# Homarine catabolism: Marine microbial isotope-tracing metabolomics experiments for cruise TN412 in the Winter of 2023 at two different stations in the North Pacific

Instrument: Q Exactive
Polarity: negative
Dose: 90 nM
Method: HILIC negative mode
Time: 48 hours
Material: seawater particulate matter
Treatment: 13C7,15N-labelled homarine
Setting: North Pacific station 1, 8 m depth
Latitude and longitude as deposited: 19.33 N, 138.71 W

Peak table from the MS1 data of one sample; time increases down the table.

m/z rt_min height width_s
78.918 15.76 4.7e4 38
374.806 15.76 4.5e4 11
61.017 15.78 1.2e5 8
135.970 15.78 3.2e4 16
238.891 15.79 2.1e5 39
478.790 15.79 7.0e4 24
612.828 15.79 4.8e4 24
212.877 15.79 4.4e4 65
133.013 15.79 3.7e4 8
82.960 15.79 2.9e4 18
380.823 15.81 4.8e4 27
184.976 15.81 4.5e4 12
300.979 15.81 4.1e4 9
238.879 15.81 3.7e4 11
169.098 15.81 3.3e4 7
112.998 15.81 3.0e4 5
61.027 15.83 8.2e4 20
74.024 15.83 4.6e4 20
402.805 15.83 4.1e4 27
192.910 15.84 7.3e4 42
94.029 15.84 2.5e4 11
143.070 15.86 3.0e4 8
598.739 15.86 2.9e4 8
61.027 15.87 7.1e4 10
176.028 15.89 6.5e4 10
149.008 15.89 4.0e4 37
284.268 15.89 3.3e4 12
174.908 15.90 2.6e4 7
136.942 15.90 2.6e4 6
165.019 15.92 1.9e5 10
147.008 15.92 6.6e4 12
190.998 15.92 5.0e4 12
165.040 15.92 3.8e4 18
188.035 15.92 3.8e4 10
294.849 15.92 2.8e4 13
76.969 15.94 1.1e5 128
360.818 15.94 3.7e4 20
121.028 15.95 1.6e5 59
254.857 15.95 4.8e4 40
171.102 15.95 2.1e4 10
61.027 15.97 7.2e4 22
93.017 16.00 3.1e4 8
174.908 16.00 2.4e4 6
260.873 16.02 1.3e5 36
88.003 16.02 2.7e4 8
205.035 16.03 4.6e4 9
134.915 16.03 3.8e4 35
141.000 16.07 1.1e5 17
61.004 16.07 5.7e4 18
115.003 16.07 2.7e4 13
366.838 16.07 2.4e4 16
144.975 16.08 2.9e4 9
114.935 16.10 3.7e4 11
236.924 16.10 2.9e4 10
191.019 16.11 1.9e5 44
352.886 16.11 3.6e4 48
117.018 16.13 1.3e5 17
68.013 16.13 8.3e4 18
130.040 16.13 5.2e4 12
110.035 16.13 4.4e4 9
176.932 16.13 4.3e4 41
406.903 16.13 4.1e4 10
96.008 16.13 3.6e4 10
91.029 16.15 1.4e5 14
101.023 16.15 1.3e5 52
95.024 16.15 4.9e4 6
161.008 16.15 4.7e4 11
109.941 16.15 4.3e4 32
235.121 16.15 2.9e4 7
107.035 16.16 2.0e5 11
82.029 16.16 7.7e4 6
92.024 16.16 7.0e4 20
81.045 16.16 6.5e4 13
163.062 16.16 6.0e4 9
136.051 16.16 5.7e4 12
148.051 16.16 5.2e4 7
171.067 16.16 5.1e4 12
82.040 16.16 5.0e4 7
169.098 16.16 4.5e4 18
102.055 16.16 3.9e4 18
300.979 16.16 3.9e4 62
124.050 16.16 3.6e4 17
72.008 16.16 2.3e4 8
135.035 16.18 3.3e4 6
141.001 16.19 9.9e4 47
61.005 16.19 6.7e4 19
99.044 16.19 2.2e4 9
237.124 16.21 6.3e4 123
186.933 16.23 3.2e4 9
140.965 16.23 3.0e4 5
386.034 16.28 3.9e4 9
121.051 16.29 6.4e4 16
105.045 16.29 2.8e4 8
160.892 16.31 4.7e4 16
148.025 16.31 3.6e4 48
238.870 16.33 6.9e4 17
199.170 16.33 3.8e4 9
161.893 16.33 2.6e4 9
237.871 16.34 7.4e4 18
162.893 16.34 6.7e4 16
239.871 16.34 4.1e4 18
235.121 16.34 3.5e4 10
156.894 16.37 4.7e4 19
159.893 16.37 4.7e4 16
236.870 16.37 4.1e4 14
406.903 16.37 3.4e4 14
240.871 16.39 9.7e4 18
234.872 16.39 6.7e4 19
204.913 16.39 3.5e4 8
164.895 16.39 3.2e4 7
180.958 16.40 4.5e4 21
111.055 16.40 2.8e4 9
356.858 16.42 3.1e4 15
133.013 16.42 3.1e4 15
114.934 16.42 2.5e4 14
242.873 16.45 3.9e4 19
78.918 16.49 2.1e5 5
61.002 16.49 2.0e5 6
294.904 16.49 1.2e5 6
103.998 16.49 9.5e4 4
300.866 16.49 8.1e4 11
120.937 16.49 7.3e4 8
134.894 16.49 5.1e4 29
115.003 16.49 4.1e4 9
284.268 16.49 4.1e4 50
283.629 16.49 4.0e4 33
214.080 16.50 1.8e5 127
211.277 16.50 4.8e4 91
226.906 16.50 3.3e4 16
258.882 16.53 4.1e4 23
82.960 16.53 3.3e4 8
165.040 16.53 2.3e4 5
61.010 16.58 3.8e4 11
113.023 16.58 2.7e4 11
101.060 16.60 1.5e5 39
82.040 16.60 4.6e4 8
150.066 16.60 3.5e4 19
96.008 16.60 3.4e4 16
110.035 16.60 2.9e4 7
61.115 16.61 1.9e5 15
212.017 16.61 4.7e4 32
131.035 16.61 4.3e4 10
276.901 16.61 3.0e4 9
98.966 16.63 6.8e4 15
152.035 16.63 2.8e4 6
171.102 16.63 2.4e4 7
107.049 16.63 2.4e4 11
61.002 16.65 1.8e5 9
61.027 16.65 8.3e4 26
143.071 16.65 3.7e4 26
94.029 16.65 3.6e4 11
151.039 16.66 4.2e4 16
146.024 16.68 4.5e4 30
194.964 16.69 4.2e4 11
65.997 16.69 3.8e4 9
148.051 16.71 6.1e4 20
81.045 16.71 5.3e4 19
171.067 16.71 5.2e4 9
130.040 16.71 5.0e4 18
93.008 16.71 4.6e4 19
159.067 16.71 4.1e4 27
72.008 16.71 3.8e4 8
235.121 16.71 3.3e4 14
114.934 16.71 2.9e4 16
99.044 16.71 2.2e4 9
93.017 16.73 2.5e4 12
121.051 16.74 7.1e4 18
124.051 16.74 5.1e4 18
133.051 16.74 3.7e4 22
90.009 16.74 3.2e4 11
204.913 16.76 3.3e4 12
61.027 16.78 6.1e4 7
98.966 16.78 5.7e4 9
71.013 16.79 5.9e4 40
149.046 16.79 3.7e4 9
135.035 16.81 2.2e4 7
120.937 16.81 2.1e4 8
95.024 16.84 4.7e4 25
78.918 16.84 4.4e4 76
276.901 16.84 4.4e4 9
111.019 16.86 3.0e4 7
97.040 16.86 2.4e4 11
82.029 16.88 6.9e4 11
163.062 16.88 5.1e4 31
176.932 16.88 3.3e4 13
111.055 16.88 3.3e4 9
258.882 16.88 3.1e4 8
122.035 16.91 5.4e4 29
82.040 16.91 5.0e4 12
65.997 16.91 4.2e4 7
150.066 16.91 4.0e4 7
107.024 16.91 3.8e4 28
107.035 16.92 1.9e5 6
132.056 16.92 1.4e5 11
131.035 16.92 5.7e4 8
123.055 16.94 5.1e4 27
130.040 16.94 4.4e4 5
90.009 16.94 4.3e4 5
157.051 16.94 3.7e4 5
121.040 16.94 2.9e4 20
212.877 16.96 3.6e4 16
146.965 16.96 2.3e4 6
98.966 16.99 6.8e4 54
194.906 16.99 4.1e4 67
356.858 16.99 4.0e4 32
171.102 16.99 2.2e4 8
158.993 17.00 3.4e4 11
114.934 17.00 3.3e4 31
157.011 17.02 4.6e4 79
199.170 17.02 4.0e4 106
337.906 17.02 4.0e4 23
99.925 17.02 3.2e4 13
354.879 17.02 3.0e4 12
61.027 17.04 8.5e4 15
214.081 17.06 1.5e5 12
134.035 17.06 6.3e4 5
140.965 17.06 4.4e4 41
312.894 17.06 4.1e4 28
143.070 17.07 4.1e4 11
274.909 17.07 3.4e4 12
165.019 17.09 2.7e4 8
117.928 17.10 6.9e4 58
212.017 17.12 4.5e4 27
72.008 17.12 3.1e4 7
102.055 17.17 4.4e4 19
136.941 17.18 3.3e4 8
115.003 17.18 3.3e4 19
93.008 17.20 5.2e4 15
300.979 17.22 3.8e4 11
94.029 17.23 2.8e4 16
262.908 17.25 5.2e4 48
80.916 17.25 4.7e4 6
328.879 17.25 4.6e4 11
226.908 17.25 2.9e4 8
328.925 17.26 6.2e4 36
82.029 17.28 1.2e5 12
98.024 17.28 9.9e4 98
136.051 17.28 8.9e4 7
163.062 17.28 8.3e4 5
123.055 17.28 7.2e4 25
82.040 17.28 7.1e4 19
65.997 17.28 5.4e4 16
107.024 17.28 5.3e4 39
150.066 17.28 5.2e4 6
121.040 17.28 2.5e4 8
92.024 17.29 8.5e4 20
156.942 17.31 1.3e5 184
141.000 17.31 9.3e4 26
61.027 17.31 7.2e4 22
108.019 17.31 3.9e4 11
284.268 17.31 3.7e4 9
82.960 17.31 2.8e4 7
99.925 17.31 2.6e4 5
294.904 17.33 4.5e4 29
228.070 17.34 5.3e4 43
151.039 17.34 3.6e4 66
232.950 17.36 3.8e4 9
283.629 17.36 3.8e4 9
97.040 17.36 3.8e4 13
376.860 17.36 3.4e4 8
94.029 17.37 3.2e4 7
101.060 17.39 1.5e5 72
122.035 17.39 8.8e4 9
145.051 17.39 8.4e4 21
118.040 17.39 6.0e4 26
157.051 17.39 4.5e4 13
211.277 17.39 3.9e4 41
132.056 17.40 2.0e5 14
68.013 17.40 1.6e5 12
122.967 17.40 1.4e5 80
171.067 17.40 5.5e4 33
137.035 17.40 3.8e4 16
114.019 17.40 3.4e4 37
120.056 17.42 1.1e5 12
105.045 17.42 9.0e4 8
276.901 17.42 6.5e4 43
130.040 17.42 6.5e4 9
121.051 17.42 6.2e4 19
159.067 17.42 4.6e4 7
354.879 17.42 4.3e4 10
61.009 17.44 3.9e4 14
113.023 17.44 2.1e4 15
328.879 17.45 3.3e4 8
141.000 17.48 1.0e5 19
84.008 17.48 7.3e4 15
212.018 17.48 5.2e4 28
140.965 17.53 3.9e4 25
136.941 17.53 3.5e4 22
152.983 17.53 2.2e4 8
137.940 17.55 9.9e4 35
61.004 17.55 8.8e4 24
72.008 17.55 3.7e4 15
91.029 17.56 2.1e5 16
148.051 17.56 7.5e4 37
134.035 17.56 6.9e4 9
81.045 17.56 6.1e4 42
110.035 17.56 5.3e4 27
130.040 17.56 4.9e4 5
133.051 17.56 4.4e4 10
167.057 17.56 2.4e4 5
65.997 17.58 6.6e4 8
66.008 17.58 5.7e4 8
111.055 17.58 4.3e4 22
108.019 17.58 3.0e4 8
123.901 17.58 2.9e4 10
180.958 17.59 5.4e4 57
342.873 17.59 2.6e4 13
61.036 17.61 9.2e4 22
110.939 17.61 3.6e4 18
115.003 17.61 2.9e4 7
352.886 17.61 2.7e4 13
96.976 17.62 3.2e4 10
144.975 17.64 4.7e4 51
143.070 17.64 3.5e4 27
376.860 17.64 3.4e4 13
82.960 17.64 3.3e4 22
170.027 17.64 3.2e4 5
234.916 17.64 2.6e4 7
61.017 17.66 1.1e5 16
250.948 17.67 1.4e5 128
61.005 17.67 6.1e4 12
99.925 17.67 6.0e4 13
134.894 17.67 5.5e4 16
102.055 17.67 4.3e4 26
93.008 17.67 4.0e4 30
87.019 17.67 4.0e4 18
165.040 17.67 3.0e4 8
113.023 17.69 3.9e4 11
99.044 17.69 2.7e4 8
212.877 17.70 3.8e4 41
117.928 17.72 1.1e5 14
95.979 17.72 5.2e4 21
118.926 17.72 4.2e4 10
194.906 17.72 3.0e4 12
109.941 17.72 2.4e4 15
118.040 17.74 4.5e4 6
152.917 17.74 3.9e4 10
284.268 17.75 4.2e4 29
124.056 17.75 2.6e4 13
95.024 17.77 7.6e4 6
130.040 17.77 6.5e4 7
171.067 17.77 5.7e4 9
175.062 17.77 5.2e4 15
354.879 17.78 5.5e4 9
114.933 17.78 5.5e4 19
235.121 17.78 3.2e4 10
158.016 17.78 2.9e4 8
283.629 17.80 4.2e4 21
61.036 17.81 7.4e4 23
294.904 17.81 4.3e4 23
61.027 17.83 7.3e4 12
71.013 17.83 4.0e4 29
103.998 17.83 3.8e4 9
190.942 17.83 3.5e4 10
212.016 17.83 3.3e4 7
264.900 17.86 3.1e4 6
165.019 17.88 3.3e4 13
234.957 17.89 2.6e4 13
266.929 17.91 6.8e4 7
122.035 17.94 4.4e4 9
120.056 17.94 3.5e4 9
110.035 17.94 3.3e4 6
107.035 17.96 1.3e5 8
133.051 17.96 3.2e4 7
226.905 17.96 2.6e4 7
61.004 17.97 5.5e4 5
82.960 17.97 4.3e4 10
82.029 17.97 4.1e4 12
140.965 17.97 3.7e4 39
96.976 17.97 3.5e4 13
294.912 17.97 3.2e4 8
107.024 17.99 3.6e4 8
61.027 18.02 8.0e4 9
148.025 18.03 2.5e4 13
212.877 18.05 3.1e4 11
103.998 18.05 2.6e4 11
152.983 18.10 2.3e4 7
61.017 18.16 1.2e5 21
157.011 18.16 6.1e4 39
212.017 18.16 5.0e4 220
226.905 18.16 3.7e4 8
300.980 18.18 4.3e4 6
190.943 18.18 4.2e4 19
283.629 18.18 3.6e4 7
145.051 18.19 9.9e4 9
148.051 18.19 5.8e4 10
61.004 18.19 5.5e4 18
118.040 18.19 5.1e4 15
121.051 18.21 4.4e4 6
120.056 18.21 4.3e4 10
112.998 18.21 3.4e4 10
314.886 18.22 5.1e4 79
196.931 18.22 2.7e4 6
109.040 18.25 1.5e5 7
146.024 18.25 3.9e4 22
78.918 18.25 3.7e4 9
171.066 18.25 3.4e4 6
214.080 18.27 1.7e5 188
209.009 18.27 4.1e4 7
143.071 18.27 3.5e4 9
